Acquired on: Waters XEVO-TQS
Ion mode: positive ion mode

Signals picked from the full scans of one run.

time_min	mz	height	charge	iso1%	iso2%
10.21	591.446	4.1e7	-	-	-
10.21	591.190	4.1e7	-	-	-
10.21	591.318	4.0e7	-	-	-
10.21	591.510	3.8e7	-	-	-
10.21	590.998	3.8e7	-	-	-
10.21	591.062	3.7e7	-	-	-
10.21	591.574	3.1e7	-	-	-
10.21	601.239	2.8e7	-	-	-
10.21	601.431	2.7e7	-	-	-
10.21	601.303	2.7e7	-	-	-
10.21	601.367	2.6e7	-	-	-
10.21	590.870	2.6e7	-	-	-
10.21	847.155	2.5e7	-	-	-
10.21	591.702	2.5e7	-	-	-
10.21	591.638	2.4e7	-	-	-
10.21	601.175	2.3e7	-	-	-
10.21	601.559	2.3e7	-	-	-
10.21	601.623	2.1e7	-	-	-
10.21	592.022	1.9e7	-	-	-
10.21	590.806	1.9e7	-	-	-
10.21	592.342	1.8e7	-	-	-
10.21	592.214	1.7e7	-	-	-
10.21	591.830	1.7e7	-	-	-
10.21	592.150	1.6e7	-	-	-
10.21	592.470	1.6e7	-	-	-
10.21	591.958	1.6e7	-	-	-
10.21	600.855	1.5e7	-	-	-
10.21	603.352	1.5e7	-	-	-
10.21	601.687	1.4e7	-	-	-
10.21	591.894	1.4e7	-	-	-
10.21	592.534	1.4e7	-	-	-
10.21	752.234	1.3e7	-	-	-
10.21	605.272	1.2e7	-	-	-
10.27	575.251	3.5e7	-	-	-
10.27	551.184	3.2e7	-	-	-
10.27	551.376	3.1e7	-	-	-
10.27	551.248	3.1e7	-	-	-
10.27	551.440	3.0e7	-	-	-
10.27	551.120	2.9e7	-	-	-
10.27	551.312	2.9e7	-	-	-
10.27	847.219	2.8e7	-	-	-
10.27	550.992	2.8e7	-	-	-
10.27	551.056	2.8e7	-	-	-
10.27	551.568	2.8e7	-	-	-
10.27	551.504	2.8e7	-	-	-
10.27	847.539	2.7e7	-	-	-
10.27	847.411	2.6e7	-	-	-
10.27	847.027	2.6e7	-	-	-
10.27	617.434	2.6e7	-	-	-
10.27	847.347	2.6e7	-	-	-
10.27	847.283	2.5e7	-	-	-
10.27	550.928	2.5e7	-	-	-
10.27	847.091	2.5e7	-	-	-
10.27	847.475	2.5e7	-	-	-
10.27	617.370	2.5e7	-	-	-
10.27	574.931	2.4e7	-	-	-
10.27	847.667	2.4e7	-	-	-
10.27	551.632	2.3e7	-	-	-
10.27	847.603	2.3e7	-	-	-
10.27	574.867	2.3e7	-	-	-
10.27	601.495	2.2e7	-	-	-
10.27	601.111	2.2e7	-	-	-
10.27	551.696	2.2e7	-	-	-
10.27	617.498	2.1e7	-	-	-
10.27	600.983	2.1e7	-	-	-
10.27	847.731	2.0e7	-	-	-
10.27	601.047	2.0e7	-	-	-
10.27	550.864	1.9e7	-	-	-
10.27	550.800	1.8e7	-	-	-
10.27	600.919	1.8e7	-	-	-
10.27	847.859	1.7e7	-	-	-
10.27	847.795	1.7e7	-	-	-
10.27	603.288	1.6e7	-	-	-
10.27	603.224	1.6e7	-	-	-
10.27	574.803	1.6e7	-	-	-
10.27	848.051	1.5e7	-	-	-
10.27	603.032	1.5e7	-	-	-
10.27	847.987	1.5e7	-	-	-
10.27	603.160	1.5e7	-	-	-
10.27	551.824	1.5e7	-	-	-
10.27	575.956	1.4e7	-	-	-
10.27	617.690	1.4e7	-	-	-
10.27	551.760	1.4e7	-	-	-
10.27	576.788	1.4e7	-	-	-
10.27	601.751	1.3e7	-	-	-
10.27	846.899	1.3e7	-	-	-
10.27	576.340	1.3e7	-	-	-
10.27	576.532	1.2e7	-	-	-
10.27	754.410	1.1e7	-	-	-
10.27	618.202	1.1e7	-	-	-
10.27	610.201	1.0e7	-	-	-
10.32	575.188	3.3e7	-	-	-
10.32	575.315	3.3e7	-	-	-
10.32	575.444	3.2e7	-	-	-
10.32	575.059	3.2e7	-	-	-
10.32	575.507	2.9e7	-	-	-
10.32	574.995	2.9e7	-	-	-
10.32	575.572	2.7e7	-	-	-
10.32	617.242	2.7e7	-	-	-
10.32	617.306	2.6e7	-	-	-
10.32	617.114	2.4e7	-	-	-
10.32	617.178	2.4e7	-	-	-
10.32	617.050	2.3e7	-	-	-
10.32	617.562	2.3e7	-	-	-
10.32	575.636	2.2e7	-	-	-
10.32	616.986	2.2e7	-	-	-
10.32	616.922	2.1e7	-	-	-
10.32	575.700	2.0e7	-	-	-
10.32	617.626	1.9e7	-	-	-
10.32	846.963	1.8e7	-	-	-
10.32	848.179	1.7e7	-	-	-
10.32	575.764	1.7e7	-	-	-
10.32	616.858	1.7e7	-	-	-
10.32	848.115	1.6e7	-	-	-
10.32	847.923	1.6e7	-	-	-
10.32	578.964	1.6e7	-	-	-
10.32	576.084	1.6e7	-	-	-
10.32	848.243	1.5e7	-	-	-
10.32	575.828	1.5e7	-	-	-
10.32	576.276	1.5e7	-	-	-
10.32	592.278	1.5e7	-	-	-
10.32	576.020	1.4e7	-	-	-
10.32	576.404	1.4e7	-	-	-
10.32	578.708	1.3e7	-	-	-
10.32	575.892	1.3e7	-	-	-
10.32	576.468	1.3e7	-	-	-
10.32	576.148	1.3e7	-	-	-
10.32	617.754	1.3e7	-	-	-
10.32	576.596	1.2e7	-	-	-
10.37	848.308	1.9e7	-	-	-
10.37	848.371	1.8e7	-	-	-
10.37	578.900	1.8e7	-	-	-
10.37	848.435	1.6e7	-	-	-
10.37	848.500	1.5e7	-	-	-
10.37	578.836	1.4e7	-	-	-
10.42	579.220	2.1e7	-	-	-
10.42	579.092	1.9e7	-	-	-
10.42	579.540	1.6e7	-	-	-
10.42	848.563	1.6e7	-	-	-
10.42	794.286	1.5e7	-	-	-
10.42	794.351	1.5e7	-	-	-
10.42	820.529	1.5e7	-	-	-
10.42	602.968	1.4e7	-	-	-
10.42	794.222	1.4e7	-	-	-
10.42	794.159	1.3e7	-	-	-
10.42	579.668	1.3e7	-	-	-
10.42	820.593	1.3e7	-	-	-
10.42	794.607	1.3e7	-	-	-
10.42	711.142	1.0e7	-	-	-
10.42	794.030	1.0e7	-	-	-
10.48	579.156	2.1e7	-	-	-
10.48	579.028	1.9e7	-	-	-
10.48	603.096	1.6e7	-	-	-
10.48	794.414	1.5e7	-	-	-
10.48	579.604	1.5e7	-	-	-
10.48	619.482	1.5e7	-	-	-
10.48	794.478	1.5e7	-	-	-
10.48	820.273	1.5e7	-	-	-
10.48	794.543	1.5e7	-	-	-
10.48	619.418	1.4e7	-	-	-
10.48	820.337	1.4e7	-	-	-
10.48	794.094	1.4e7	-	-	-
10.48	578.772	1.4e7	-	-	-
10.48	848.692	1.3e7	-	-	-
10.48	820.081	1.2e7	-	-	-
10.48	619.610	1.2e7	-	-	-
10.53	579.348	1.9e7	-	-	-
10.53	579.284	1.9e7	-	-	-
10.53	579.476	1.8e7	-	-	-
10.53	619.162	1.6e7	-	-	-
10.53	603.480	1.6e7	-	-	-
10.53	619.290	1.6e7	-	-	-
10.53	619.034	1.4e7	-	-	-
10.53	619.098	1.4e7	-	-	-
10.53	619.354	1.4e7	-	-	-
10.53	820.657	1.4e7	-	-	-
10.53	603.608	1.3e7	-	-	-
10.53	820.017	1.1e7	-	-	-
10.53	603.672	1.0e7	-	-	-
10.58	579.412	2.1e7	-	-	-
10.58	820.401	1.5e7	-	-	-
10.58	619.226	1.4e7	-	-	-
10.58	820.465	1.4e7	-	-	-
10.58	618.970	1.4e7	-	-	-
10.58	820.209	1.4e7	-	-	-
10.58	619.546	1.4e7	-	-	-
10.58	618.906	1.3e7	-	-	-
10.58	820.721	1.2e7	-	-	-
10.64	794.670	1.3e7	-	-	-
10.64	794.735	1.2e7	-	-	-
10.64	609.817	1.1e7	-	-	-
10.64	610.137	1.1e7	-	-	-
10.69	603.416	1.7e7	-	-	-
10.69	808.304	1.6e7	-	-	-
10.69	823.665	1.5e7	-	-	-
10.69	808.432	1.5e7	-	-	-
10.69	808.560	1.4e7	-	-	-
10.69	808.496	1.3e7	-	-	-
10.69	808.624	1.2e7	-	-	-
10.69	820.145	1.2e7	-	-	-
